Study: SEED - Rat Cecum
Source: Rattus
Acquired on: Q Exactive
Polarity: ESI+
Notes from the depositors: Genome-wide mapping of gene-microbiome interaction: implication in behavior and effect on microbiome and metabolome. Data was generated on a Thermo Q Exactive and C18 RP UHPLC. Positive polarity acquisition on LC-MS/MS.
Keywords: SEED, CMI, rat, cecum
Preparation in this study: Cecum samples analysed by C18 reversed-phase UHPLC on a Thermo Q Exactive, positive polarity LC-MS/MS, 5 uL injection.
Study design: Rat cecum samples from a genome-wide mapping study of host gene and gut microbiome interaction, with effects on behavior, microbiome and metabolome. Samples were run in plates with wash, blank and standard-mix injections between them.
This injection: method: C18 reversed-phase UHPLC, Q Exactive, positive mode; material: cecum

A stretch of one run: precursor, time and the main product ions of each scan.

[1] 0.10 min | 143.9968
dominant: 84.9598 / 120.0236 / 122.0193 | intermediate: 97.0078 / 102.9482 / 102.9703 / 120.9810 / 121.9659 | minor: 78.9973 / 84.9378 / 119.9509 / 125.9649 / 126.9554

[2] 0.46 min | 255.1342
dominant: 84.0810 / 255.1360 | intermediate: 55.0548 / 70.0657 / 82.0657 / 101.0601 / 112.0760 / 126.0555 / 137.0710 / 138.0555 / 140.0712 / 154.0873 / 155.0822 / 156.0777 / 195.1135 / 209.1287 / 236.1267 / 237.1248 | minor: 83.0496 / 87.0444 / 96.0812 / 100.0758 / 110.0606 / 110.0715 / 112.0873 / 114.0664 / 120.0802 / 123.0549 / 123.0922 / 130.0865 / 136.0762 / 140.0819 / 142.9874 / 191.1185 / 210.0756 / 238.1093

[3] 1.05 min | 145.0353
dominant: 122.0192 | intermediate: 84.9598 / 97.0076 / 98.0600 / 102.9703 / 121.9663 | minor: 78.9973 / 103.9557 / 118.0651

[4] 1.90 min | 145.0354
dominant: 122.0193 | intermediate: 84.9598 / 97.0077 / 121.9663 | minor: 102.9704 / 118.0648

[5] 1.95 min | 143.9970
dominant: 84.9598 / 120.0236 / 122.0193 | intermediate: 97.0076 / 102.0129 / 102.9704 / 120.9808 / 121.9661 | minor: 56.9653 / 117.0701

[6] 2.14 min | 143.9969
dominant: 84.9598 / 120.0236 / 122.0193 | intermediate: 97.0077 / 102.9702 / 120.9811 / 121.9661 | minor: 56.9652 / 98.0602 / 102.0131 / 104.0085

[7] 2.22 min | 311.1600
dominant: 311.1571 | intermediate: 84.0809 / 101.0598 / 124.9889 / 202.1814 / 226.0097 | minor: 60.0317

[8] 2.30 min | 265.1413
dominant: 265.1405 | intermediate: 204.1382 | minor: 96.0435 / 109.8887 / 198.1277

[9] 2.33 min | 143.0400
dominant: 84.9598 / 120.0236 | intermediate: 97.0076 / 102.0132 / 102.9702 | minor: 78.9973 / 83.9301 / 86.0968 / 116.0494 / 128.0618

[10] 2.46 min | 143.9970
dominant: 84.9598 / 120.0236 / 122.0193 | intermediate: 62.9295 / 78.9973 / 97.0077 / 102.0132 / 102.9703 / 120.9810 / 121.9663 | minor: 98.0600 / 98.0968 / 104.0088 / 121.0271

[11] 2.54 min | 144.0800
dominant: 84.9598 / 121.9661 / 122.0193 / 144.0808 | intermediate: 62.9294 / 97.0077 / 102.9701 / 103.9558 / 117.0701 / 120.0237 / 120.9808 | minor: 98.0601 / 103.0543

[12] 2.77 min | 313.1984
dominant: 107.0491 / 313.1993 | intermediate: 70.0654 / 84.0810 / 126.0554

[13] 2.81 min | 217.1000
dominant: 175.0867 | intermediate: 70.0653 / 148.0757 / 217.0980 | minor: 67.9337 / 158.0600 / 186.1743 / 200.0706

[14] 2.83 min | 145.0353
dominant: 121.9661 / 122.0192 | intermediate: 62.9294 / 84.9598 / 97.0074 | minor: 103.9554 / 117.0702

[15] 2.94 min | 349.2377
dominant: 349.2401 | intermediate: 81.0701 / 133.1007 / 135.1172 / 145.1011 / 147.1169 / 159.1169 / 295.2048 / 313.2156 | minor: 93.0699 / 95.0494 / 95.0855 / 105.0702 / 117.0699 / 119.0857 / 131.0850 / 135.0813 / 141.0459 / 161.0953 / 169.1009 / 171.1167 / 185.1336 / 195.1163 / 225.1644 / 277.1938 / 331.2275

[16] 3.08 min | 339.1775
dominant: 339.1788 | intermediate: 84.0811 / 208.0608 | minor: 65.9213

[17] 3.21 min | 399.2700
dominant: 399.2712 | intermediate: 97.1008 / 221.7459 / 283.0580

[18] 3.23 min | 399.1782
dominant: 399.1781 | intermediate: 81.8703 / 84.0811 / 141.9225 / 292.7561 / 384.2445 | minor: 55.0144

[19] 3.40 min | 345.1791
dominant: 327.1672 / 345.1782 | intermediate: 178.0837 / 188.0689 / 190.0840 / 202.0850 / 327.0968 | minor: 121.1013 / 241.2954 / 276.1487 / 309.1612

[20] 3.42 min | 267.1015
dominant: 107.0491 / 221.0957 / 267.0999 | intermediate: 157.0616 / 203.1455 / 207.0818 / 225.0915 / 249.0912 | minor: 105.8732 / 255.8785

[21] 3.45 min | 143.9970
dominant: 84.9598 / 120.0236 / 121.9661 / 122.0193 | intermediate: 62.9295 / 79.0180 / 97.0075 / 102.0129 / 102.9704 | minor: 56.9653 / 60.9581 / 60.9870 / 78.9972 / 103.0542 / 103.9555 / 105.0694 / 117.0698 / 120.9811 / 121.0269 / 128.0619

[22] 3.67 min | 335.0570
dominant: 335.0602 | intermediate: 65.0592 / 173.1325

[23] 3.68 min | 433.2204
dominant: 433.2221 | intermediate: 87.0559 / 145.1020 / 171.1171 / 320.3057

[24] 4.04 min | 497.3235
dominant: 497.3260 | intermediate: 98.0603 / 108.0477 / 432.3106 | minor: 326.0676 / 434.3260

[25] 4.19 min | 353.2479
dominant: 353.2499 | intermediate: 81.0700 / 93.0700 / 95.0855 / 105.0700 / 145.1012 / 157.1011 / 159.1171 / 183.1167 / 185.1324 / 197.1320 / 211.1477 / 213.1639 / 225.1644 / 252.1863 / 271.1703 / 293.2260 / 317.2271 / 335.2367 | minor: 55.0549 / 67.0546 / 101.0598 / 107.0856 / 109.1011 / 119.0857 / 131.0858 / 133.1014 / 135.1167 / 143.0857 / 147.1169 / 169.1008 / 171.1165 / 173.1326 / 239.1803 / 243.1387 / 253.1936

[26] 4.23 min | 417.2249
dominant: 417.2214 | intermediate: 87.0432 / 95.0853 / 107.0855 / 119.0849 / 183.1156 / 222.1879 / 380.2687 / 410.9158

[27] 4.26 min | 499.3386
dominant: 499.3448 | intermediate: 393.0407 / 411.2896 / 429.3009 | minor: 228.9857

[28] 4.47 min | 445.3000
dominant: 66.0202 / 75.0264 / 95.0859 / 109.1014 / 145.1010 / 159.1171 / 179.2043 / 244.9528

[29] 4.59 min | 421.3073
dominant: 421.3063 | intermediate: 93.0696 / 95.0854 / 97.0647 / 105.0695 / 107.0854 / 109.1012 / 119.0852 / 121.1012 / 133.1009 / 145.1015 / 147.1173 / 159.1165 / 161.1331 / 171.1169 / 173.1322 / 185.1326 / 187.1485 / 189.1640 / 197.1325 / 199.1477 / 201.1638 / 250.7979 / 361.2870 / 392.9103 / 403.3012

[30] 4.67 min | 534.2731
dominant: 447.2394 / 465.2504 | intermediate: 74.0039 / 232.1223 / 284.2540 / 285.2627 / 429.2308 / 448.2423 / 466.2591

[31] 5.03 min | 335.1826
dominant: 335.1826 | intermediate: 70.0745 / 79.0595 / 87.0239 / 234.2220 | minor: 62.9970 / 96.9064

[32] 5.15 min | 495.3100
dominant: 495.3079 | intermediate: 431.2462 / 449.2592 | minor: 50.9046 / 69.9340 / 95.0856 / 126.1483 / 257.0694 / 290.9742 / 332.0431 / 408.7526

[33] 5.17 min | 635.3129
dominant: 349.1442 | intermediate: 93.8580 / 132.1092 / 133.0723 / 224.0599 / 315.0616 / 331.1336 / 367.1553 | minor: 60.9791

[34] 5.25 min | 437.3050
dominant: 81.0700 / 95.0855 / 107.0853 / 119.0852 / 121.1011 / 145.1012 / 147.1169 / 157.1013 / 159.1164 / 161.0959 / 161.1325 / 173.1330 / 175.1482 / 185.1324 / 187.1481 / 189.1269 / 191.1426 / 199.1478 / 201.1638 / 233.1541 / 391.2981 / 437.3087 | intermediate: 105.0699 / 109.1012 / 123.0803 / 131.0856 / 133.1010 / 135.1165 / 149.1321 / 163.1478 / 171.1163 / 203.1427 / 213.1637 / 219.1742 / 231.1379 / 247.1685

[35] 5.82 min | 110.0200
dominant: 87.0041 | intermediate: 67.0546 / 77.9989 / 96.0093 | minor: 72.9373 / 81.0700 / 88.0044 / 90.9476

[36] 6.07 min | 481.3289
dominant: 481.3288 | minor: 58.0434 / 186.8688 / 426.2265

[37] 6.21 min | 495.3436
dominant: 104.1069 / 184.0735 / 495.3458 | intermediate: 125.9313 / 133.9424 / 151.8900 / 185.1241 / 202.0699 / 274.9169

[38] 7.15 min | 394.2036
dominant: 371.1880 | intermediate: 69.9076 / 123.0441 / 254.1636 / 351.1604 / 353.1783 / 369.1759 / 372.1922 | minor: 72.0838

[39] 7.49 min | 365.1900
dominant: 301.1458 / 319.1569 | intermediate: 110.9958 / 279.1040 / 281.1215 / 283.1354 / 299.1296 | minor: 51.0103

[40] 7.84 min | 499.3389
dominant: 499.3352 | intermediate: 58.8916 / 69.9692 / 80.9481 / 141.0034 / 147.1223 / 195.9965 / 335.0691 / 384.1194 / 396.3595 | minor: 51.9159
